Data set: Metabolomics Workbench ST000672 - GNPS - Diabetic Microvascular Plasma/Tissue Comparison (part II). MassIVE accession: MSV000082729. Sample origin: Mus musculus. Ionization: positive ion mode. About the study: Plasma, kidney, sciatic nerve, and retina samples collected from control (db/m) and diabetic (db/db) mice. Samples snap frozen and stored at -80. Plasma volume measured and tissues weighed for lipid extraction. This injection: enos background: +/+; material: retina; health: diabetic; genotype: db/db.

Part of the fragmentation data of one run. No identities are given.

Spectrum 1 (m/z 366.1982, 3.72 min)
strong (>30%): 88.113 279.093 366.201
medium (5-30%): 201.045 223.107 349.286
weak (<5%): 195.121 278.217 282.182 324.185

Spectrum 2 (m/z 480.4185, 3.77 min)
strong (>30%): 88.113 89.116
weak (<5%): 90.120

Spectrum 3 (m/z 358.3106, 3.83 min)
strong (>30%): 341.093 358.307
medium (5-30%): 256.964
weak (<5%): 88.113 152.060 229.043

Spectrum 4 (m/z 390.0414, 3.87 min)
strong (>30%): 88.112 149.024 294.915 312.921 349.063 355.272
medium (5-30%): 100.109 123.114 129.057 139.115 157.111 243.192 247.124 260.901 269.870 283.268 307.152 307.182 311.941 329.909 329.955 348.985 349.001 349.045 355.295 372.329 373.100 373.230 373.245 373.317
weak (<5%): 213.119 240.003 242.058

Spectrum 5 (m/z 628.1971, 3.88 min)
strong (>30%): 355.068 371.100 628.194
medium (5-30%): 207.034 223.063 267.000 281.048 297.086 341.019 429.087 445.121 593.155 611.187
weak (<5%): 147.066

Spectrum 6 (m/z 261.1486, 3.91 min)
strong (>30%): 98.976 140.000 159.032
medium (5-30%): 88.114 99.979 141.004 141.042 159.000 159.909 160.001 160.037 177.074 200.055 200.973 201.025 201.062 220.096
weak (<5%): 82.997 101.012 201.097 220.057 226.186

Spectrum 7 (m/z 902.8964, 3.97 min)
strong (>30%): 885.365 886.368
medium (5-30%): 767.287 807.320
weak (<5%): 649.210 689.241 768.292 808.323 902.893

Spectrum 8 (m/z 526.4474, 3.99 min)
strong (>30%): 88.114 526.443
medium (5-30%): 327.204 385.276
weak (<5%): 89.061 100.113 133.084 177.109 370.287 413.260 509.233 509.411 509.425

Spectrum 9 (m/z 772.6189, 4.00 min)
strong (>30%): 772.615
medium (5-30%): 755.586
weak (<5%): 89.063 133.087 177.114 184.074 309.197 341.342 364.247 385.361 503.290 754.502

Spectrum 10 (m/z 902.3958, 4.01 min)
strong (>30%): 885.363
medium (5-30%): 649.208 689.239 767.285 807.317 887.082 887.316 902.390
weak (<5%): 886.613 887.540 887.762

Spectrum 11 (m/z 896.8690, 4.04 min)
strong (>30%): 885.369 891.374 896.881
medium (5-30%): 767.300 807.318 886.363 888.377 890.401
weak (<5%): 711.508 889.383 892.393

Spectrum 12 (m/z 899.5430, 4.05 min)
strong (>30%): 891.376
medium (5-30%): 714.519 890.396 892.411
weak (<5%): 881.569 892.377 894.382

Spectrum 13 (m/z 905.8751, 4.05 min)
strong (>30%): 886.371 888.377 905.872
medium (5-30%): 770.299 885.368 887.376
weak (<5%): 768.291 769.290 810.331 889.380 903.390

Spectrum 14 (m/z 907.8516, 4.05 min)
strong (>30%): 907.850
medium (5-30%): 890.390

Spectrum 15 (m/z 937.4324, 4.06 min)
strong (>30%): 885.363
medium (5-30%): 902.395 937.432
weak (<5%): 767.302 807.329

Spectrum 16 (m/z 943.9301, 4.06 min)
strong (>30%): 885.364 886.369 905.340
medium (5-30%): 59.063 649.209 767.290 887.375 902.393 903.389 904.342 904.848 943.935
weak (<5%): 905.861

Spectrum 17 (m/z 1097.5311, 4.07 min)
strong (>30%): 885.367 902.397
medium (5-30%): 886.362
weak (<5%): 767.276 1097.526

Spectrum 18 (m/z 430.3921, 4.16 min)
strong (>30%): 430.389
medium (5-30%): 174.149 297.279
weak (<5%): 88.114 98.097 102.129 129.054 156.138 384.334 395.352 412.380 413.363

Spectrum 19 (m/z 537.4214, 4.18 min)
strong (>30%): 59.063 88.114 146.151 281.054 417.274 417.288 433.305 477.239 504.114
medium (5-30%): 89.121 147.159 282.056 375.295 391.261 417.312 454.281 477.188 477.281

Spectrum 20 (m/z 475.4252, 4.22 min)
strong (>30%): 475.426
medium (5-30%): 363.172 402.336
weak (<5%): 88.113 123.116 233.008 251.045 295.196 307.113 336.290 355.079 355.257 374.349 376.255 388.347 392.227 393.301 414.277 414.964 415.129 415.278 419.228 440.370 457.204 458.346

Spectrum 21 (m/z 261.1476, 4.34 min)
strong (>30%): 98.975
medium (5-30%): 99.980 116.994 117.990 140.003 141.002 141.040 158.990 159.031 159.996 160.036 200.022 200.059 201.024 201.066 202.120
weak (<5%): 54.986 96.963 100.039 159.010 159.042 201.079 226.106

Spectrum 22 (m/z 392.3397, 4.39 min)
strong (>30%): 149.024 150.027
medium (5-30%): 167.034 168.037 280.162
weak (<5%): 71.087 279.160

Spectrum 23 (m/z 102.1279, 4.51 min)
strong (>30%): 60.048 60.084 102.129

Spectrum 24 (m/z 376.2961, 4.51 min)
strong (>30%): 88.113 256.960 341.307
medium (5-30%): 59.064 113.068 267.265 267.282 293.188 316.020 341.209 341.245 341.267 359.319
weak (<5%): 81.072 179.078 285.278 359.233 359.254

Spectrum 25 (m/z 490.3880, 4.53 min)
strong (>30%): 100.113 490.387
medium (5-30%): 83.087
weak (<5%): 55.056 149.023 391.281 417.354

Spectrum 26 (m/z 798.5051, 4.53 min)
strong (>30%): 391.284
medium (5-30%): 149.022 167.034 279.158 798.501
weak (<5%): 184.073 261.147 408.309 780.550

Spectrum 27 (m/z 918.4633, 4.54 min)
strong (>30%): 503.184 918.461
medium (5-30%): 831.421
weak (<5%): 223.972 733.455

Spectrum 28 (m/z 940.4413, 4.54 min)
strong (>30%): 940.448
medium (5-30%): 612.200 696.511 853.402 853.428 881.509 882.525
weak (<5%): 59.066 612.234 695.490 696.494 696.537 697.486 697.523 697.546 882.579 918.466 937.437

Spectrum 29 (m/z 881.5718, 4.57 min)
strong (>30%): 696.504
medium (5-30%): 695.503

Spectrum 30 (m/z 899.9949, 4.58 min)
strong (>30%): 503.184 695.500 696.506 899.985
medium (5-30%): 504.185 831.432 832.427 880.516
weak (<5%): 504.203 831.401 831.469 880.549 881.502 881.531

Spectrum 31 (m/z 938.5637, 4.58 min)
strong (>30%): 938.566
medium (5-30%): 837.453 880.518 880.582
weak (<5%): 414.279 523.158 547.480 695.478 695.509 696.514 697.522 774.319 878.521 880.637

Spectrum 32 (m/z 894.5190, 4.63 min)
strong (>30%): 695.503 894.529
medium (5-30%): 479.188 807.425
weak (<5%): 503.185 503.458 504.459

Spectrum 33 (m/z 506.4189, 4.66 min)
strong (>30%): 88.113 433.383 506.422
medium (5-30%): 123.117 367.336 432.381
weak (<5%): 116.145 124.121 366.335 432.408 504.841

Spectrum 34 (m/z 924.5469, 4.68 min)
strong (>30%): 647.501 837.446
medium (5-30%): 509.202 907.532

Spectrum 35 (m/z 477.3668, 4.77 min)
strong (>30%): 59.063 477.369
weak (<5%): 123.114 197.081 394.185 404.386 442.312 460.277 460.447

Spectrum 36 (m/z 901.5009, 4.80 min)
strong (>30%): 624.506 901.495
medium (5-30%): 503.458 505.201 623.503 697.512 884.537
weak (<5%): 698.523 842.469

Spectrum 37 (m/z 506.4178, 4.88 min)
strong (>30%): 88.113 433.387 506.422
medium (5-30%): 123.117 432.382
weak (<5%): 116.144 367.339

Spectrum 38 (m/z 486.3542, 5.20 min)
strong (>30%): 486.357
medium (5-30%): 88.113 469.194
weak (<5%): 59.064 107.966 260.016 399.267 469.437

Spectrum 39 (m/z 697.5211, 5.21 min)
strong (>30%): 697.517
medium (5-30%): 514.457 638.456
weak (<5%): 146.984 307.187 506.470 582.522 582.548 599.496 638.424

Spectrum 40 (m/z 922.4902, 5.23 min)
strong (>30%): 507.214 922.491
medium (5-30%): 503.173 531.475 532.486 723.537 737.523 835.466
weak (<5%): 367.206 531.203 723.507 835.433 835.517
